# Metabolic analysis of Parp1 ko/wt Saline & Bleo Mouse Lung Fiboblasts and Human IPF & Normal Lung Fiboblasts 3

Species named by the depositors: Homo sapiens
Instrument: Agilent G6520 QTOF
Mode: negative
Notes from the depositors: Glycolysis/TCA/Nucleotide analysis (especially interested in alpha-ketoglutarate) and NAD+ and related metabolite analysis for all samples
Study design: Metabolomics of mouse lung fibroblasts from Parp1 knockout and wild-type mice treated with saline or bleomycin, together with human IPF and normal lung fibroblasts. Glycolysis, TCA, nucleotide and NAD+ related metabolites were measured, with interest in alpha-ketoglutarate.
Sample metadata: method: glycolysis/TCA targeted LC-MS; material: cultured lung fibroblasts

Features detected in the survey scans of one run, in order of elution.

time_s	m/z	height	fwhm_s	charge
123	436.275	6.5e2	8	-
123	298.046	6.3e2	16	-
123	286.225	5.9e2	21	-
124	462.293	1.5e3	30	-
124	818.306	1.3e3	19	1
124	402.327	1.1e3	26	-
124	848.589	1.0e3	18	1
124	754.541	7.9e2	15	-
124	582.508	7.5e2	11	-
124	775.565	6.6e2	10	-
124	770.529	5.9e2	28	-
125	701.539	1.7e3	17	-
125	594.508	1.7e3	23	1
125	864.577	1.6e3	25	1
125	876.607	1.3e3	26	1
125	814.543	1.3e3	26	1
125	713.561	1.3e3	6	1
125	625.504	1.2e3	16	-
125	552.339	9.7e2	7	-
125	679.526	9.6e2	14	-
125	651.516	9.5e2	19	-
125	571.468	9.5e2	33	-
125	752.537	9.5e2	26	-
125	800.545	9.3e2	19	1
125	832.601	7.8e2	12	-
125	723.518	7.4e2	11	-
125	269.247	7.2e2	11	-
125	663.501	7.1e2	10	-
125	568.363	6.9e2	11	-
125	781.563	6.9e2	11	-
125	447.326	6.9e2	13	-
125	733.539	6.5e2	18	-
125	709.534	6.3e2	9	-
125	661.507	6.2e2	12	-
126	675.514	1.4e3	17	-
126	241.056	1.4e3	11	-
126	878.625	1.4e3	19	1
126	711.555	1.3e3	17	-
126	788.550	1.3e3	17	-
126	780.026	1.2e3	92	-
126	713.569	1.2e3	16	1
126	796.550	1.2e3	27	1
126	739.536	1.2e3	23	-
126	821.591	1.2e3	10	-
126	485.274	1.2e3	43	-
126	689.547	1.0e3	8	-
126	393.269	9.7e2	11	-
126	451.321	9.3e2	16	-
126	767.531	8.9e2	11	-
126	822.576	8.5e2	31	-
126	750.543	8.1e2	22	-
126	466.325	7.9e2	33	-
126	627.507	7.8e2	15	-
126	441.275	7.6e2	14	-
126	677.513	7.5e2	13	-
126	1080.006	6.7e2	45	-
126	616.474	6.4e2	21	-
126	673.504	5.9e2	16	-
126	894.620	5.8e2	13	-
127	738.537	1.5e3	29	-
127	367.216	1.2e3	13	-
127	403.337	9.9e2	21	-
127	305.024	9.8e2	23	-
127	476.362	9.2e2	26	-
127	705.597	9.1e2	14	-
127	769.531	8.9e2	33	-
127	727.548	8.5e2	20	1
127	725.529	8.5e2	28	-
127	702.555	8.5e2	12	-
127	663.512	6.9e2	18	-
127	447.196	6.8e2	12	-
127	676.526	6.2e2	6	-
128	653.532	1.4e3	22	-
128	540.360	1.4e3	23	-
128	845.600	1.3e3	25	-
128	377.278	1.2e3	18	-
128	551.521	1.2e3	24	-
128	115.077	9.8e2	6	-
128	476.359	6.7e2	12	-
128	428.333	6.0e2	11	-
129	476.067	9.0e2	12	-
129	534.489	8.1e2	25	-
129	477.373	8.1e2	27	-
129	309.222	7.5e2	14	-
129	538.513	6.9e2	24	-
129	815.237	6.7e2	17	-
130	780.568	1.7e3	20	-
130	880.636	8.2e2	21	-
130	223.177	7.5e2	17	-
130	555.351	6.7e2	8	-
130	317.101	6.5e2	8	-
130	363.230	6.0e2	9	-
130	429.238	5.8e2	9	-
131	390.290	1.2e3	9	-
131	765.554	9.3e2	30	-
131	681.572	8.5e2	29	-
131	892.603	7.6e2	17	-
131	702.539	7.3e2	14	-
131	644.590	6.3e2	9	-
131	331.263	6.2e2	12	-
131	590.495	5.9e2	7	-
132	149.009	1.6e3	27	-
132	241.061	1.4e3	10	-
132	795.553	1.3e3	25	-
132	453.292	1.1e3	9	-
132	740.517	7.2e2	16	-
132	388.283	7.1e2	10	-
132	293.058	6.2e2	10	-
132	142.020	6.1e2	23	-
132	473.346	5.9e2	22	-
133	421.131	1.7e3	14	-
133	315.077	1.4e3	38	-
133	654.549	1.2e3	25	1
133	707.635	1.1e3	27	-
133	240.161	1.1e3	31	-
133	130.085	8.0e2	6	-
133	789.561	7.9e2	16	-
133	958.241	7.9e2	8	-
133	292.073	7.4e2	23	-
133	267.108	6.4e2	12	-
133	348.273	6.4e2	15	-
133	116.072	6.2e2	24	-
133	112.051	6.0e2	11	-
133	478.071	5.8e2	7	-
134	125.035	1.2e3	7	-
134	242.078	1.1e3	25	-
134	241.103	9.6e2	18	-
134	391.255	9.5e2	5	-
134	365.238	7.7e2	8	-
134	423.140	6.1e2	6	-
134	528.296	6.1e2	8	-
134	399.305	6.0e2	10	-
134	812.557	5.8e2	18	-
135	582.372	1.5e3	25	1
135	336.326	1.4e3	21	-
135	219.172	1.2e3	20	-
135	221.066	1.1e3	18	-
135	847.623	9.2e2	9	-
135	85.029	9.2e2	29	-
135	393.267	7.6e2	33	-
135	646.610	7.3e2	24	-
135	656.562	6.2e2	23	-
135	661.507	6.0e2	9	-
136	343.319	9.4e2	20	-
136	375.302	8.9e2	5	-
136	304.235	8.3e2	27	-
136	187.099	7.2e2	30	-
136	450.350	7.0e2	29	-
136	293.054	6.8e2	14	-
137	253.094	1.2e3	7	-
137	171.101	1.2e3	51	-
137	552.327	9.1e2	7	-
137	267.113	6.4e2	10	-
138	253.216	1.4e3	40	-
138	414.254	1.1e3	26	-
138	390.294	9.8e2	14	-
138	532.296	5.8e2	10	-
139	305.023	1.1e3	22	-
139	540.360	1.1e3	12	-
139	285.105	1.0e3	10	-
139	279.231	8.4e2	27	-
139	678.591	7.0e2	12	-
139	367.221	6.9e2	8	-
139	178.085	6.9e2	15	-
139	800.550	6.9e2	5	-
139	705.607	6.7e2	10	-
139	223.175	6.6e2	18	-
139	371.065	6.2e2	21	-
139	425.302	6.2e2	7	-
140	243.177	1.6e3	28	-
140	377.274	9.5e2	25	-
140	451.316	7.5e2	7	-
140	208.073	6.5e2	7	-
140	300.181	6.2e2	8	-
140	317.098	5.8e2	8	-
141	125.042	9.9e2	8	-
141	316.116	9.8e2	13	-
141	193.056	8.1e2	17	-
141	564.360	7.1e2	15	-
141	211.094	6.9e2	12	-
141	788.540	6.5e2	12	-
142	242.083	8.6e2	8	-
142	449.171	7.5e2	25	-
142	855.617	6.3e2	8	-
143	225.024	1.2e3	15	-
143	447.194	7.0e2	12	-
143	476.065	6.9e2	14	-
144	219.175	1.5e3	31	-
144	225.028	1.2e3	12	-
144	418.317	7.0e2	6	-
144	423.146	6.2e2	9	-
146	492.042	6.9e2	35	-
147	165.979	8.7e2	21	-
148	91.022	1.6e3	12	-
148	127.050	1.1e3	23	-
148	999.014	1.0e3	8	-
148	183.001	1.0e3	9	-
148	347.010	8.2e2	35	-
148	189.007	6.5e2	23	-
149	593.976	1.3e3	19	-
149	935.957	1.2e3	5	-
149	176.990	1.1e3	22	-
149	828.981	8.3e2	31	-
149	253.094	7.6e2	4	-
149	968.997	7.4e2	40	-
149	221.153	7.1e2	17	-
149	130.085	5.8e2	24	-
150	224.028	1.7e3	39	-
150	357.930	1.2e3	22	-
151	166.041	1.4e3	37	-
151	709.937	7.3e2	11	-
152	451.316	8.5e2	10	-
153	481.964	9.2e2	28	-
153	249.038	7.5e2	6	-
154	683.588	1.6e3	37	-
154	183.004	9.9e2	36	-
154	391.249	6.1e2	8	-
154	503.965	6.0e2	10	-
155	684.591	1.7e3	36	-
155	218.035	1.2e3	15	-
155	152.930	1.1e3	21	-
155	388.154	1.1e3	10	-
155	305.247	1.1e3	24	-
155	183.068	9.4e2	10	-
155	116.927	9.2e2	19	-
155	265.060	8.7e2	7	-
155	840.008	8.6e2	21	-
155	215.162	8.2e2	27	-
155	393.273	7.4e2	7	-
155	463.228	7.0e2	8	-
155	92.927	6.1e2	50	-
156	461.232	1.7e3	7	-
156	693.969	1.6e3	24	-
156	796.551	1.5e3	12	1
156	754.544	1.4e3	16	1
156	116.929	1.2e3	7	-
156	829.573	1.2e3	14	-
156	884.007	1.1e3	22	-
156	770.534	9.6e2	24	-
156	709.945	9.1e2	19	-
156	685.584	8.9e2	7	-
156	656.570	8.3e2	23	-
156	843.558	7.3e2	4	-
156	219.042	6.7e2	19	-
156	1005.009	6.5e2	25	-
156	373.100	6.0e2	5	-
157	802.554	1.6e3	7	-
157	1008.004	1.3e3	75	1
157	371.103	1.2e3	13	-
157	796.022	1.2e3	33	-
157	1046.006	1.1e3	38	-
157	469.944	8.8e2	19	-
157	425.301	8.1e2	11	-
157	753.538	6.9e2	8	-
158	317.105	1.1e3	18	-
158	283.052	1.0e3	16	-
158	603.959	9.5e2	29	-
158	822.583	7.0e2	12	-
158	322.190	6.6e2	11	-
159	115.075	1.7e3	105	-
159	558.327	1.4e3	12	1
159	538.348	9.5e2	7	-
159	389.292	8.7e2	11	-
159	882.986	5.8e2	14	-
160	552.334	1.7e3	8	1
160	556.318	1.7e3	13	1
160	516.319	1.5e3	12	1
160	125.036	1.4e3	14	-
160	868.607	1.4e3	11	-
160	866.591	1.4e3	10	1
160	850.599	1.3e3	9	1
160	842.592	1.2e3	11	-
160	528.289	1.0e3	14	-
160	808.658	9.4e2	5	-
160	602.340	8.8e2	10	-
160	377.158	8.7e2	12	-
160	212.079	6.0e2	16	-
160	282.057	5.9e2	11	-
161	556.324	1.4e3	8	-
161	242.083	1.4e3	9	-
161	356.102	1.2e3	14	-
161	838.572	7.8e2	8	-
161	471.180	6.7e2	10	-
161	347.141	6.4e2	7	-
162	153.168	9.0e2	20	-
163	150.002	1.5e3	10	-
163	242.086	1.4e3	10	-
163	544.333	1.1e3	11	-
163	994.027	8.6e2	50	-
163	806.597	7.6e2	6	-
163	152.047	6.6e2	14	-
163	265.004	5.9e2	10	-
164	403.113	9.1e2	15	-
164	117.032	9.0e2	23	-
164	107.049	6.1e2	13	-
166	332.059	8.3e2	16	-
166	603.952	8.2e2	7	-
166	402.120	5.8e2	14	-
167	183.067	1.7e3	8	-
167	211.129	1.2e3	24	-
167	371.108	7.8e2	13	-
168	165.042	9.2e2	22	-
168	247.043	8.6e2	12	-
169	263.095	1.5e3	27	-
169	715.510	9.6e2	14	-
169	698.535	8.9e2	7	-
169	176.987	8.8e2	7	-
169	112.050	8.8e2	37	-
170	176.989	1.4e3	18	-
170	241.218	1.3e3	7	-
170	303.234	8.6e2	19	-
170	984.980	7.1e2	6	-
170	708.497	7.1e2	12	1
170	253.089	6.0e2	10	-
171	714.509	1.6e3	16	1
171	726.541	1.2e3	14	1
171	292.076	8.8e2	7	-
171	501.190	8.6e2	16	-
171	461.139	7.5e2	7	-
171	299.001	6.9e2	10	-
171	814.233	5.7e2	8	-
172	700.528	1.6e3	21	1
172	688.498	9.5e2	11	-
173	302.065	1.0e3	28	-
173	674.510	8.9e2	18	-
173	269.079	7.1e2	10	-
173	672.494	6.8e2	11	-
174	193.053	1.2e3	13	-
174	432.128	7.6e2	22	-
175	261.062	1.3e3	8	-
175	137.034	8.9e2	24	-
175	593.978	6.2e2	21	-
176	881.023	1.5e3	62	-
176	223.024	1.2e3	19	-
176	283.049	8.7e2	15	-
176	174.992	8.1e2	20	-
176	421.125	7.1e2	29	-
177	154.945	7.4e2	26	-
177	785.978	7.3e2	10	-
177	689.523	6.4e2	14	-
177	698.609	6.3e2	11	-
177	177.044	6.0e2	8	-
177	199.170	6.0e2	10	-
178	744.549	9.7e2	17	-
178	239.154	6.5e2	10	-
179	684.595	8.2e2	27	-
179	433.120	7.2e2	10	-
180	124.048	9.4e2	15	-
180	269.246	8.2e2	47	-
180	154.947	7.4e2	24	-
180	463.134	7.4e2	16	-
181	682.581	9.4e2	12	-
181	301.108	8.3e2	18	-
181	174.989	8.1e2	11	-
182	311.167	7.5e2	24	-
183	461.136	1.7e3	19	1
183	326.103	1.4e3	7	-
183	302.067	1.3e3	33	-
183	241.089	9.9e2	5	-
183	292.071	9.0e2	17	-
183	377.084	5.7e2	17	-
184	235.179	1.4e3	12	-
184	531.203	7.3e2	27	-
185	858.971	7.5e2	20	-
185	492.344	6.2e2	14	-
185	142.019	5.9e2	38	-
186	357.093	1.1e3	22	-
186	356.102	7.4e2	22	-
186	852.599	6.2e2	25	-
186	291.112	5.8e2	8	-
187	388.154	1.5e3	13	-
188	253.216	1.2e3	34	-
188	292.075	8.7e2	18	-
188	266.090	6.6e2	34	-
189	235.181	1.1e3	11	-
189	280.040	7.3e2	23	-
190	172.956	1.0e3	27	-
190	752.546	9.9e2	27	-
190	311.173	9.5e2	7	-
190	389.154	5.7e2	10	-
191	130.067	1.1e3	7	-
191	171.101	1.1e3	79	-
191	150.934	1.0e3	29	-
192	143.034	1.1e3	19	-
192	235.179	1.1e3	51	-
192	177.039	6.1e2	10	-
192	826.578	6.1e2	41	-
193	305.248	9.5e2	10	-
193	935.964	8.3e2	27	-
194	116.973	1.1e3	6	-
194	873.559	9.6e2	19	1
194	211.070	7.3e2	16	-
194	1005.005	6.1e2	18	-
194	850.580	5.9e2	15	-
194	858.538	5.8e2	17	-
194	387.010	5.8e2	21	-
195	244.066	5.9e2	25	-
196	738.518	7.6e2	6	-
196	859.541	6.0e2	14	-
197	464.311	1.7e3	25	-
